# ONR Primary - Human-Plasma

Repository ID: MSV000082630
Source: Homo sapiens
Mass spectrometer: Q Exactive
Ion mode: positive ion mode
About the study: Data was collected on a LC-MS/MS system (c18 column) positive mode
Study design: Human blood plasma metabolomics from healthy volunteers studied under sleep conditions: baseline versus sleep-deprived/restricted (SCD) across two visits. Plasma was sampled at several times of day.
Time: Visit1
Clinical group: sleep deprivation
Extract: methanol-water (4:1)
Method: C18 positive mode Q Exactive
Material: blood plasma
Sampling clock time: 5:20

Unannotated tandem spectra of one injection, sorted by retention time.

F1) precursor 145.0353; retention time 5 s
mz	84.960	97.008	102.970	121.966	122.019
Abund	230	110	54	41	999

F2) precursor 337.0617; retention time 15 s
mz	62.982	72.081	80.948	82.945	98.919	132.003	138.053	146.019	160.034	162.050	164.029	175.045	178.009	182.042	189.061	203.077	204.024	217.056	221.053	221.087	233.051	235.066	247.066	261.045	265.064	279.056	293.072	337.062
Abund	40	16	39	15	12	200	75	62	44	19	41	96	60	17	22	153	282	69	17	56	54	20	68	36	12	176	12	999

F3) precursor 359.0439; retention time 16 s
mz	62.982	132.003	134.019	138.052	146.019	160.034	189.061	199.990	204.024	226.006	255.033	257.048	269.048	270.051	287.059	301.038	315.053	359.044
Abund	93	102	50	54	51	33	27	191	147	35	89	75	561	25	165	138	47	999

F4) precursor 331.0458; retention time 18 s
mz	56.965	72.960	80.948	125.107	128.002	130.017	142.017	144.033	146.013	156.033	164.023	172.028	181.065	197.060	199.075	200.023	201.055	217.086	225.055	231.065	243.065	251.033	261.076	269.044	287.055	288.058	305.065	331.050
Abund	412	71	78	110	51	55	91	63	63	55	131	72	63	59	213	73	82	114	638	95	699	64	144	388	999	65	308	652

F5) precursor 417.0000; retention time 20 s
mz	80.948	199.990	255.033	269.048	323.019	337.035	359.043	381.026
Abund	53	311	104	58	62	64	71	999

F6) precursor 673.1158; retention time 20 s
mz	199.991	203.077	204.025	279.056	315.079	316.083	337.062	338.065	381.025
Abund	70	47	94	42	711	46	999	57	340

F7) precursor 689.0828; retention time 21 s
mz	182.043	315.079	316.082	353.035	396.993
Abund	47	999	62	149	101

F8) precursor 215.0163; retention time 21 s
mz	56.965	72.081	80.948	84.960	102.970	120.980	154.941	158.047	167.017	172.952	176.023	176.938	187.145	189.043	190.963	194.005	203.010	204.934	206.070	212.015	215.016
Abund	124	675	569	467	92	41	29	34	86	168	54	97	40	34	37	41	538	36	61	480	999

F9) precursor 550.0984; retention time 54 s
mz	112.100	146.060	188.071	205.097	302.019	346.009	519.324
Abund	49	165	999	277	55	50	40

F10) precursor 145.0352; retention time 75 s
mz	84.960	97.008	102.970	118.065	122.019
Abund	261	81	75	202	999

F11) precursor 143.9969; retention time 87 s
mz	84.960	97.007	102.970	120.024	120.981	122.019
Abund	999	115	240	257	145	317

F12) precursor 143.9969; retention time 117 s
mz	84.960	97.008	98.096	102.970	120.024	120.981	122.019
Abund	999	136	54	247	325	130	345

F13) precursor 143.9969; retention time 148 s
mz	84.960	97.008	102.970	120.024	120.981	122.019
Abund	999	159	249	390	109	435

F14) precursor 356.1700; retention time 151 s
mz	91.913	110.133	160.035	342.191	356.170
Abund	24	21	28	25	999

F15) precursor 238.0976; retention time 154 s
mz	59.050	97.916	105.897	139.166	145.040	197.049	206.118	215.059	221.072	233.070	238.098
Abund	86	42	48	48	380	54	73	999	64	390	525

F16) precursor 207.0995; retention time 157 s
mz	84.960	102.970	120.981	125.987	143.997	149.060	207.099
Abund	938	219	81	57	285	66	999

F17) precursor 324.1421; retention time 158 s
mz	123.106	128.849	178.988	219.966
Abund	932	999	953	925

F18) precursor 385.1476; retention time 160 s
mz	102.091	143.921	220.134	221.166	385.148
Abund	38	26	154	36	999

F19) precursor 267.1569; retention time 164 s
mz	117.057	143.073	224.974	225.969	267.156
Abund	351	229	95	927	999

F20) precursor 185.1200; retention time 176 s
mz	84.960	102.970	120.981	134.013	143.997	149.097	162.007	185.117
Abund	999	153	88	56	85	54	156	41

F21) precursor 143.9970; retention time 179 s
mz	84.960	97.008	102.970	120.024	120.981	122.019
Abund	999	157	290	446	115	537

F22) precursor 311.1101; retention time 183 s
mz	52.990	54.927	103.133	311.110
Abund	54	47	58	999

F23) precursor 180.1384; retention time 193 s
mz	56.965	97.991	109.052	113.964	116.002	116.972	134.012	140.068	180.138
Abund	465	200	26	24	203	112	174	59	999

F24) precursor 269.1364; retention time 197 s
mz	75.011	75.941	85.068	91.054	110.016	168.100	210.127	245.069	263.080	269.136
Abund	57	65	61	417	87	70	340	155	126	999

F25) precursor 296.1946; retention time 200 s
mz	84.960	91.942	102.051	158.928	200.831	204.934	232.928	236.162	250.939
Abund	75	43	40	55	43	79	459	999	393

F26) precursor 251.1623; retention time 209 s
mz	100.946	229.074	247.085	251.162
Abund	28	43	40	999

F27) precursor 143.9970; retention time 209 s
mz	56.965	60.958	79.018	84.960	88.023	97.008	102.970	120.024	120.981	121.966	122.019
Abund	40	45	109	999	85	165	236	461	107	55	679

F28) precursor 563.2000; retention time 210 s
mz	59.996	91.912	527.223	563.200
Abund	25	41	113	999

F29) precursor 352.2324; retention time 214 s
mz	249.194	292.199	293.203	352.232
Abund	351	927	72	999

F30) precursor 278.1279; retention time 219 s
mz	50.058	75.931	80.948	91.914	92.089	236.118	278.128
Abund	28	25	134	32	29	133	999
